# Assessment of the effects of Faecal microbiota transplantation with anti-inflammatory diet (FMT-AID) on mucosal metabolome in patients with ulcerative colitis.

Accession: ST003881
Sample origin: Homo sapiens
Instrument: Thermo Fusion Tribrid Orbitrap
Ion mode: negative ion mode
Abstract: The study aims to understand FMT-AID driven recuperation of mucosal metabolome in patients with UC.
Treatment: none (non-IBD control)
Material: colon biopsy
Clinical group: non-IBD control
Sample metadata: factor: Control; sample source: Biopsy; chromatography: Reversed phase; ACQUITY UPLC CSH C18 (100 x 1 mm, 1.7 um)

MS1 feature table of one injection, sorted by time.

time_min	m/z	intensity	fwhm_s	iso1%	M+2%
1.73	224.8831	9.6e3	20	-	-
1.73	184.0194	8.7e3	12	-	-
1.73	318.7046	8.3e3	11	-	-
1.73	297.7335	7.3e3	12	-	-
1.76	154.8985	1.0e5	23	-	-
1.76	156.8955	6.7e4	21	-	-
1.76	163.8469	3.5e4	30	-	-
1.76	164.8394	2.5e4	12	-	-
1.76	294.0292	1.7e4	28	-	-
1.76	199.7993	1.7e4	37	-	-
1.76	189.8709	1.5e4	37	-	-
1.76	172.8679	7.3e3	20	-	-
1.76	135.0451	6.6e3	28	-	-
1.79	217.8656	7.7e4	32	-	-
1.79	154.9187	6.7e4	30	-	-
1.79	286.9254	6.3e4	12	-	-
1.79	119.9469	2.9e4	35	-	-
1.79	179.8421	2.5e4	14	-	-
1.79	162.8422	2.5e4	21	-	-
1.79	197.8380	2.2e4	36	-	-
1.79	96.9220	2.2e4	21	-	-
1.79	146.8667	2.0e4	16	-	-
1.79	187.8735	2.0e4	27	-	-
1.79	152.8837	1.8e4	20	-	-
1.79	144.8696	1.8e4	18	-	-
1.79	135.0277	1.6e4	9	-	-
1.79	195.8185	1.4e4	25	-	-
1.79	197.8150	1.3e4	46	-	-
1.79	188.9076	1.2e4	28	-	-
1.79	219.8627	1.1e4	28	-	-
1.79	158.8927	1.1e4	20	-	-
1.79	226.8242	8.6e3	21	-	-
1.79	180.8596	7.9e3	18	-	-
1.79	223.8221	7.4e3	11	-	-
1.79	178.8788	7.1e3	11	-	-
1.79	212.8775	7.0e3	16	-	-
1.82	279.9081	8.4e4	20	-	-
1.82	288.9225	6.2e4	12	-	-
1.82	136.0282	3.8e4	18	-	-
1.82	197.8038	3.7e4	12	-	-
1.82	250.9487	3.1e4	14	-	-
1.82	91.0132	3.0e4	16	-	-
1.82	174.8872	3.0e4	34	-	-
1.82	281.9051	2.9e4	20	-	-
1.82	197.8398	2.8e4	11	-	-
1.82	252.9458	2.6e4	12	-	-
1.82	315.8848	2.6e4	16	-	-
1.82	192.9900	2.6e4	16	-	-
1.82	92.0253	2.5e4	12	-	-
1.82	195.8413	2.5e4	11	-	-
1.82	181.0368	2.5e4	20	-	-
1.82	156.9158	2.2e4	28	-	-
1.82	150.8866	2.0e4	21	-	-
1.82	203.0188	1.9e4	20	-	-
1.82	290.9196	1.9e4	12	-	-
1.82	317.8818	1.6e4	18	-	-
1.82	216.8895	1.5e4	51	-	-
1.82	199.8363	1.4e4	18	-	-
1.82	121.9439	1.1e4	28	-	-
1.82	234.9566	1.1e4	9	-	-
1.82	161.8423	7.4e3	11	-	-
1.85	197.8135	3.9e4	32	-	-
1.85	248.9786	3.6e4	20	-	-
1.85	264.0741	3.5e4	18	-	-
1.85	199.8105	1.6e4	41	-	-
1.85	260.9776	9.8e3	20	-	-
1.85	201.8705	9.5e3	21	-	-
1.85	195.8196	8.1e3	11	-	-
1.85	191.0249	7.8e3	20	-	-
1.88	164.0120	9.6e4	14	-	-
1.88	195.8167	3.2e4	16	-	-
1.88	273.8741	2.0e4	32	-	-
1.88	199.8735	1.4e4	21	-	-
1.88	202.8025	1.3e4	44	-	-
1.88	254.8974	1.2e4	16	-	-
1.88	199.7734	1.2e4	43	-	-
1.88	221.8250	1.2e4	25	-	-
1.88	467.7158	9.7e3	20	-	-
1.88	262.7646	9.3e3	21	-	-
1.88	176.8842	9.3e3	23	-	-
1.88	243.7907	8.9e3	18	-	-
1.88	196.9844	8.2e3	39	-	-
1.91	226.0124	6.5e4	14	-	-
1.91	111.0086	4.3e4	32	-	-
1.91	247.9647	3.9e4	12	-	-
1.91	197.8030	3.5e4	28	-	-
1.91	166.0090	3.2e4	14	-	-
1.91	128.0188	2.5e4	16	-	-
1.91	247.9943	2.4e4	18	-	-
1.91	128.0375	1.7e4	20	-	-
1.91	262.9292	1.5e4	12	-	-
1.91	277.7702	1.4e4	28	-	-
1.91	128.0522	1.2e4	14	-	-
1.91	249.9617	1.2e4	11	-	-
1.91	170.8708	1.2e4	37	-	-
1.91	243.9527	1.2e4	11	-	-
1.91	137.8990	1.0e4	27	-	-
1.91	188.9999	9.5e3	28	-	-
1.91	310.9693	8.4e3	11	-	-
1.91	267.9532	7.7e3	14	-	-
1.93	161.8499	3.5e4	32	-	-
1.93	177.8448	3.1e4	43	-	-
1.93	203.8444	2.9e4	37	-	-
1.93	127.8701	2.9e4	55	-	-
1.93	128.0380	2.3e4	12	-	-
1.93	252.9003	2.2e4	18	-	-
1.93	257.0782	1.9e4	11	-	-
1.93	279.0600	1.8e4	12	-	-
1.93	128.0510	1.7e4	14	-	-
1.93	272.9579	1.5e4	16	-	-
1.93	279.7673	1.5e4	28	-	-
1.93	227.9606	1.1e4	37	-	-
1.93	250.9757	1.1e4	16	-	-
1.96	160.0615	9.1e4	18	8	-
1.96	292.8711	5.0e4	12	-	-
1.96	104.9537	3.7e4	35	-	-
1.96	257.9934	2.8e4	20	-	-
1.96	247.9848	2.7e4	18	-	-
1.96	310.1024	1.6e4	21	-	-
1.96	216.9095	1.3e4	133	-	-
1.96	263.8818	1.3e4	7	-	-
1.96	181.8373	1.2e4	44	-	-
1.96	348.0183	8.3e3	9	-	-
1.99	102.9567	1.0e5	37	-	-
1.99	229.9020	7.6e4	11	-	-
1.99	225.8459	7.1e4	11	-	-
1.99	220.8554	5.6e4	11	-	-
1.99	222.8115	4.1e4	7	-	-
1.99	219.8455	3.8e4	32	-	-
1.99	185.8751	3.5e4	14	-	-
1.99	279.8581	2.5e4	9	-	-
1.99	179.8421	2.5e4	12	-	-
1.99	221.8426	2.4e4	32	-	-
1.99	256.8220	2.2e4	12	-	-
1.99	277.8611	2.1e4	9	-	-
1.99	253.8270	2.1e4	11	-	-
1.99	258.8192	2.1e4	12	-	-
1.99	267.8482	1.9e4	37	-	-
1.99	261.8134	1.6e4	11	-	-
1.99	219.8566	1.6e4	16	-	-
1.99	264.9812	1.3e4	25	-	-
1.99	184.8787	1.0e4	7	-	-
1.99	233.8777	9.8e3	7	-	-
1.99	286.8818	9.4e3	11	-	-
2.02	277.8424	3.2e4	11	-	-
2.02	275.8453	3.1e4	11	-	-
2.02	265.8511	3.1e4	35	-	-
2.02	290.9290	2.6e4	11	-	-
2.02	228.8460	2.5e4	9	-	-
2.02	91.0135	2.0e4	9	-	-
2.02	301.8263	1.9e4	7	-	-
2.02	230.8431	1.6e4	9	-	-
2.02	299.8292	1.4e4	11	-	-
2.02	229.8820	1.3e4	7	-	-
2.02	231.8808	1.2e4	12	-	-
2.02	231.8991	1.1e4	7	-	-
2.02	213.0130	9.9e3	14	-	-
2.05	196.0228	8.4e4	21	-	-
2.05	275.0176	7.8e4	119	-	-
2.05	208.9849	4.4e4	34	-	-
2.05	91.0051	3.8e4	43	-	-
2.05	278.8286	2.7e4	11	-	-
2.05	173.5394	2.5e4	12	-	-
2.05	271.0574	2.4e4	34	-	-
2.05	408.0682	2.3e4	23	-	-
2.05	403.9040	2.0e4	11	-	-
2.05	244.0464	2.0e4	14	-	-
2.05	405.9011	1.9e4	12	-	-
2.05	367.9274	1.7e4	18	-	-
2.05	275.8799	1.7e4	39	-	-
2.05	263.8524	1.6e4	9	-	-
2.05	280.8256	1.6e4	7	-	-
2.05	145.0142	1.6e4	78	-	-
2.05	210.9819	1.5e4	32	-	-
2.05	369.9244	1.4e4	11	-	-
2.05	174.9779	1.4e4	16	-	-
2.05	281.0434	1.3e4	39	-	-
2.05	315.8335	1.3e4	11	-	-
2.05	118.9984	1.3e4	99	-	-
2.05	288.9873	1.1e4	30	-	-
2.05	301.0210	1.1e4	16	-	-
2.05	140.9938	1.0e4	11	-	-
2.05	150.9803	1.0e4	14	-	-
2.05	317.8305	8.8e3	7	-	-
2.05	161.0262	7.9e3	57	-	-
2.05	277.8770	7.3e3	16	-	-
2.08	289.9369	1.0e5	37	-	-
2.08	90.9938	3.3e4	57	-	-
2.08	172.9623	3.0e4	14	-	-
2.08	237.9337	2.0e4	20	-	-
2.08	232.9148	1.7e4	32	-	-
2.08	259.0073	1.4e4	25	-	-
2.08	135.8947	1.4e4	11	-	-
2.08	377.9562	1.2e4	14	-	-
2.08	264.0103	1.2e4	27	-	-
2.08	170.8332	1.1e4	12	-	-
2.08	211.0493	9.2e3	16	-	-
2.08	325.9808	7.8e3	11	-	-
2.08	245.9469	7.7e3	27	-	-
2.11	187.0030	2.4e4	37	-	-
